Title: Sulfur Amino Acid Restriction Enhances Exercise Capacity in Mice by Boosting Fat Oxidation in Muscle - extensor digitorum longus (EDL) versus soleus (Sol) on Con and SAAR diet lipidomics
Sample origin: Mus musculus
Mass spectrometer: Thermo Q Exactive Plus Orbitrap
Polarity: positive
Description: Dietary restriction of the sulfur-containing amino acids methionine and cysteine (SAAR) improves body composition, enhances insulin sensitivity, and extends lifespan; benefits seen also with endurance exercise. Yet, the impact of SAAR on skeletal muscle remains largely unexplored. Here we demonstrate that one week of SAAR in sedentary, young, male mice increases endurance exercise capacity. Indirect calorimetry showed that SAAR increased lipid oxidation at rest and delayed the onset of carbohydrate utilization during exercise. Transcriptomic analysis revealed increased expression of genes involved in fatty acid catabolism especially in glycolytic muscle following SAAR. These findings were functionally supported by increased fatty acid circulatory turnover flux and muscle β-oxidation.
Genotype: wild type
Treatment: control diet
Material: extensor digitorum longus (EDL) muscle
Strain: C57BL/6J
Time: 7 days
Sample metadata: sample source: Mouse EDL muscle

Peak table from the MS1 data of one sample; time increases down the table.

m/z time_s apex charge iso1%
314.232 349 3.5e5 - -
380.191 354 2.8e5 - -
418.316 356 2.7e5 - -
261.110 360 1.4e6 - -
266.172 361 3.5e5 - -
289.143 361 2.9e5 - -
394.222 363 1.1e6 1 26
531.242 363 4.5e5 - -
753.352 363 3.1e5 - -
317.175 364 4.0e5 - -
896.469 364 2.6e5 - -
823.436 366 3.0e5 - -
342.191 368 5.3e5 - -
287.164 368 3.1e5 - -
279.123 370 2.9e5 - -
325.143 373 7.7e5 - -
537.879 373 7.1e5 - -
343.154 373 4.0e5 - -
360.180 374 6.3e5 - -
585.331 377 2.4e6 - -
353.172 377 5.2e5 - -
690.406 377 5.1e5 - -
820.454 377 5.1e5 - -
638.411 377 4.9e5 - -
516.250 377 4.5e5 - -
706.401 377 3.7e5 - -
794.454 377 3.2e5 - -
744.401 378 9.7e5 - -
673.384 378 7.8e5 - -
970.506 378 6.8e5 - -
698.432 378 5.5e5 - -
558.327 378 5.2e5 - -
896.469 380 2.5e6 1 44
670.365 380 1.9e6 1 32
704.370 380 1.6e6 - -
580.369 380 1.4e6 - -
604.369 380 1.3e6 - -
802.443 380 1.3e6 1 39
746.417 380 1.2e6 1 39
624.395 380 1.1e6 - -
827.388 380 1.1e6 - -
612.323 380 1.0e6 - -
454.265 380 9.0e5 - -
680.422 380 8.9e5 - -
778.406 380 7.6e5 - -
539.326 380 7.2e5 - -
602.353 380 6.8e5 - -
804.459 380 6.8e5 - -
654.406 380 6.2e5 - -
664.427 380 6.1e5 - -
736.448 380 5.8e5 - -
818.438 380 5.3e5 - -
876.480 380 5.2e5 - -
754.459 380 4.8e5 - -
750.427 380 4.0e5 - -
756.437 381 2.2e6 1 40
716.407 381 1.8e6 1 39
730.422 381 1.6e6 1 36
576.374 381 1.5e6 - -
626.338 381 1.3e6 - -
606.385 381 1.3e6 - -
578.354 381 1.2e6 - -
650.411 381 1.2e6 - -
726.391 381 1.1e6 - -
594.312 381 1.1e6 - -
494.260 381 1.0e6 - -
678.406 381 9.7e5 - -
490.337 381 9.6e5 - -
564.374 381 9.2e5 - -
525.311 381 9.0e5 - -
700.375 381 8.5e5 - -
526.322 381 7.9e5 - -
800.428 381 7.6e5 - -
774.448 381 7.4e5 - -
686.359 381 6.5e5 - -
742.386 381 6.2e5 - -
608.400 381 6.2e5 - -
650.338 381 6.0e5 - -
860.485 381 5.6e5 - -
733.362 381 5.2e5 - -
692.421 381 5.2e5 - -
734.431 381 4.8e5 - -
471.220 381 4.5e5 - -
728.406 382 2.1e6 1 43
672.380 382 2.0e6 - -
638.338 382 2.0e6 - -
652.354 382 1.7e6 - -
550.359 382 1.7e6 1 31
712.411 382 1.6e6 - -
702.391 382 1.6e6 - -
538.286 382 1.4e6 - -
429.248 382 1.2e6 - -
534.364 382 9.7e5 - -
668.349 382 9.3e5 - -
590.390 382 8.6e5 - -
529.262 382 6.5e5 - -
713.378 382 5.0e5 - -
586.359 382 4.8e5 - -
632.364 382 4.5e5 - -
576.301 382 4.3e5 - -
774.412 382 4.3e5 - -
610.307 382 4.2e5 - -
880.474 384 1.3e6 1 50
670.401 384 1.1e6 - -
786.448 384 9.5e5 - -
784.433 384 8.8e5 - -
654.333 384 7.4e5 - -
858.469 384 6.2e5 - -
668.422 384 5.8e5 - -
624.323 384 5.3e5 - -
441.209 385 2.3e6 - -
504.317 385 1.7e6 - -
737.356 385 1.7e6 1 43
341.232 385 1.6e6 - -
700.412 385 1.5e6 - -
342.264 385 1.4e6 - -
620.364 385 1.3e6 - -
270.148 385 1.3e6 - -
686.396 385 9.1e5 - -
425.214 385 8.6e5 - -
636.396 385 8.4e5 - -
594.385 385 7.6e5 - -
811.393 385 7.3e5 - -
659.325 385 7.3e5 - -
660.380 385 7.0e5 - -
411.237 385 5.6e5 - -
544.312 385 5.2e5 - -
746.381 385 5.1e5 - -
503.341 385 5.1e5 - -
578.390 385 4.4e5 - -
586.343 386 2.3e6 1 22
804.422 386 1.5e6 1 37
420.222 386 1.5e6 - -
604.354 386 9.0e5 - -
672.344 386 7.5e5 - -
878.459 386 6.8e5 - -
432.223 386 5.8e5 - -
587.304 386 5.6e5 - -
499.290 386 5.3e5 - -
476.249 386 4.8e5 - -
564.302 388 2.2e6 1 27
638.375 388 2.1e6 1 36
530.317 388 1.8e6 - -
414.248 388 9.4e5 - -
714.427 388 7.9e5 - -
626.375 389 2.2e6 1 30
400.269 389 2.0e6 - -
253.179 389 2.0e6 - -
640.390 389 1.8e6 1 37
578.317 389 1.7e6 - -
636.359 389 1.6e6 - -
464.249 389 1.4e6 - -
740.443 389 1.3e6 - -
610.379 389 1.2e6 - -
520.348 389 1.2e6 - -
684.380 389 1.1e6 - -
696.417 389 1.1e6 - -
547.215 389 1.1e6 - -
616.354 389 9.5e5 - -
449.258 389 9.1e5 - -
452.285 389 8.9e5 - -
721.362 389 8.8e5 - -
790.443 389 8.1e5 - -
662.411 389 8.0e5 - -
585.288 389 7.5e5 - -
770.453 389 6.3e5 - -
517.262 389 6.1e5 - -
639.342 389 5.9e5 - -
620.400 389 5.8e5 - -
735.341 389 5.3e5 - -
643.329 389 4.9e5 - -
513.267 389 4.9e5 - -
569.292 389 4.9e5 - -
552.302 391 2.0e6 - -
612.359 391 1.9e6 1 31
598.307 391 1.4e6 - -
710.396 391 1.3e6 1 35
506.260 391 1.0e6 - -
580.297 391 8.9e5 - -
708.380 391 8.7e5 - -
684.417 391 7.4e5 - -
661.304 391 6.5e5 - -
478.338 391 6.0e5 - -
269.174 391 5.8e5 - -
814.479 391 5.7e5 - -
434.311 391 4.8e5 - -
255.159 392 2.2e6 - -
376.212 392 2.0e6 - -
542.317 392 1.9e6 - -
504.280 392 1.4e6 - -
594.349 392 1.3e6 - -
384.274 392 8.4e5 - -
724.448 392 7.0e5 - -
504.353 392 6.6e5 - -
782.417 392 6.0e5 - -
344.243 393 1.7e6 - -
472.327 393 1.6e6 - -
610.343 393 1.5e6 - -
380.227 393 1.0e6 - -
520.275 393 8.7e5 - -
708.417 393 7.1e5 - -
618.385 393 6.8e5 - -
443.225 393 6.7e5 - -
496.311 393 6.3e5 - -
586.358 393 5.3e5 - -
936.501 395 1.9e6 1 49
552.338 395 1.7e6 - -
647.325 395 1.5e6 - -
400.305 395 1.4e6 - -
562.359 395 1.1e6 - -
378.248 395 1.1e6 - -
327.216 395 1.0e6 - -
328.212 395 9.4e5 - -
634.343 395 8.1e5 - -
867.419 395 8.0e5 - -
400.233 395 6.9e5 - -
520.312 396 1.5e6 - -
793.383 396 1.3e6 - -
546.328 396 1.3e6 - -
473.178 396 1.3e6 - -
372.274 396 1.2e6 - -
588.374 396 1.1e6 - -
571.273 396 1.0e6 - -
498.343 396 9.8e5 - -
420.295 396 8.9e5 - -
339.216 396 8.2e5 - -
388.233 396 7.9e5 - -
410.290 396 7.6e5 - -
330.227 396 7.6e5 - -
618.348 396 7.5e5 - -
687.356 396 7.2e5 - -
572.379 396 7.1e5 - -
648.359 396 5.7e5 - -
424.305 398 2.3e6 - -
382.243 398 2.1e6 - -
499.251 398 2.0e6 - -
573.288 398 1.6e6 - -
562.322 398 1.5e6 - -
345.190 398 1.4e6 - -
398.290 398 1.4e6 - -
920.506 398 1.3e6 1 49
703.351 398 1.2e6 - -
342.227 398 1.1e6 - -
412.305 398 1.1e6 - -
396.274 398 1.0e6 - -
557.293 398 9.7e5 - -
450.322 398 9.6e5 - -
777.388 398 8.7e5 - -
497.236 398 8.3e5 - -
515.285 398 8.3e5 - -
568.297 398 7.8e5 - -
631.331 398 7.6e5 - -
390.212 398 7.5e5 - -
428.264 398 7.3e5 - -
319.191 398 6.9e5 - -
513.231 398 6.7e5 - -
475.309 398 6.6e5 - -
432.295 399 2.5e6 1 22
441.209 399 2.3e6 - -
846.469 399 2.2e6 1 44
548.307 399 2.2e6 1 25
622.343 399 2.1e6 1 34
367.172 399 2.1e6 - -
536.306 399 1.8e6 - -
524.270 399 1.8e6 - -
430.243 399 1.8e6 - -
275.164 399 1.7e6 - -
304.212 399 1.3e6 - -
404.228 399 1.3e6 - -
385.222 399 1.3e6 - -
629.314 399 1.2e6 - -
291.195 399 1.2e6 - -
786.412 399 1.1e6 - -
323.185 399 1.1e6 - -
281.175 399 1.0e6 - -
650.375 399 1.0e6 - -
337.201 399 9.5e5 - -
493.320 399 8.8e5 - -
530.296 399 7.6e5 - -
358.259 399 7.6e5 - -
344.206 399 7.5e5 - -
460.254 399 7.4e5 - -
824.391 399 7.3e5 - -
397.222 399 7.2e5 - -
412.269 399 7.0e5 - -
613.319 399 6.9e5 - -
416.228 399 6.9e5 - -
544.312 399 6.7e5 - -
265.143 399 6.7e5 - -
851.424 399 6.7e5 - -
860.449 399 6.6e5 - -
398.253 399 6.5e5 - -
916.476 399 5.4e5 - -
842.475 399 5.4e5 - -
293.175 400 1.9e6 - -
428.301 400 1.8e6 - -
490.265 400 1.8e6 - -
478.301 400 1.8e6 - -
719.346 400 1.8e6 - -
309.170 400 1.7e6 - -
446.275 400 1.7e6 - -
364.233 400 1.7e6 - -
590.354 400 1.7e6 - -
474.270 400 1.6e6 - -
472.290 400 1.6e6 - -
712.375 400 1.5e6 - -
488.285 400 1.5e6 - -
500.322 400 1.5e6 - -
516.353 400 1.4e6 - -
486.306 400 1.4e6 - -
327.180 400 1.3e6 - -
534.291 400 1.3e6 - -
502.301 400 1.0e6 - -
604.333 400 1.0e6 - -
440.301 400 1.0e6 - -
321.206 400 9.9e5 - -
634.380 400 9.5e5 - -
401.217 400 9.3e5 - -
444.259 400 9.0e5 - -
441.248 400 8.9e5 - -
425.253 400 8.7e5 - -
349.201 400 8.3e5 - -
587.268 400 8.1e5 - -
426.285 400 7.9e5 - -
446.238 400 7.8e5 - -
279.159 400 7.3e5 - -
483.256 400 7.2e5 - -
396.311 400 7.0e5 - -
766.422 400 6.9e5 - -
512.321 400 6.7e5 - -
438.321 400 6.7e5 - -
546.291 400 6.6e5 - -
409.220 400 6.5e5 - -
399.237 400 6.4e5 - -
383.206 400 6.4e5 - -
900.481 400 6.3e5 - -
738.391 400 6.1e5 - -
465.245 400 6.1e5 - -
697.384 400 6.1e5 - -
560.306 400 5.9e5 - -
291.159 400 5.7e5 - -
384.238 400 5.2e5 - -
840.459 400 5.0e5 - -
376.233 402 2.4e6 - -
388.269 402 2.3e6 - -
488.322 402 2.2e6 1 23
606.349 402 2.1e6 1 29
414.285 402 2.0e6 - -
307.190 402 1.8e6 - -
351.216 402 1.8e6 - -
446.311 402 1.5e6 - -
458.275 402 1.5e6 - -
514.338 402 1.5e6 - -
442.280 402 1.4e6 - -
530.332 402 1.4e6 - -
430.280 402 1.4e6 - -
374.217 402 1.4e6 - -
574.359 402 1.3e6 - -
358.222 402 1.2e6 - -
251.200 402 1.2e6 - -
752.407 402 1.1e6 - -
560.343 402 1.1e6 - -
450.234 402 1.0e6 - -
518.296 402 1.0e6 - -
470.311 402 9.7e5 - -
555.278 402 9.4e5 - -
830.475 402 9.4e5 - -
367.211 402 9.3e5 - -
826.444 402 9.2e5 - -
810.449 402 9.1e5 - -
370.259 402 9.0e5 - -
918.491 402 9.0e5 - -
352.233 402 8.6e5 - -
662.375 402 8.4e5 - -
768.438 402 8.4e5 - -
588.338 402 8.3e5 - -
698.360 402 8.2e5 - -
381.226 402 7.7e5 - -
692.385 402 7.4e5 - -
514.301 402 7.1e5 - -
528.353 402 7.0e5 - -
392.264 402 6.9e5 - -
681.389 402 6.9e5 - -
742.423 402 6.9e5 - -
326.196 402 6.8e5 - -
391.209 402 6.6e5 - -
399.141 402 6.6e5 - -
676.390 402 6.5e5 - -
263.164 402 6.5e5 - -
726.427 402 6.3e5 - -
796.433 402 6.1e5 - -
271.154 402 6.1e5 - -
752.443 402 5.9e5 - -
498.306 402 5.9e5 - -
305.175 402 5.8e5 - -
685.340 402 5.4e5 - -
780.438 402 5.3e5 - -
528.317 402 5.1e5 - -
690.406 402 4.9e5 - -
462.270 403 2.0e6 - -
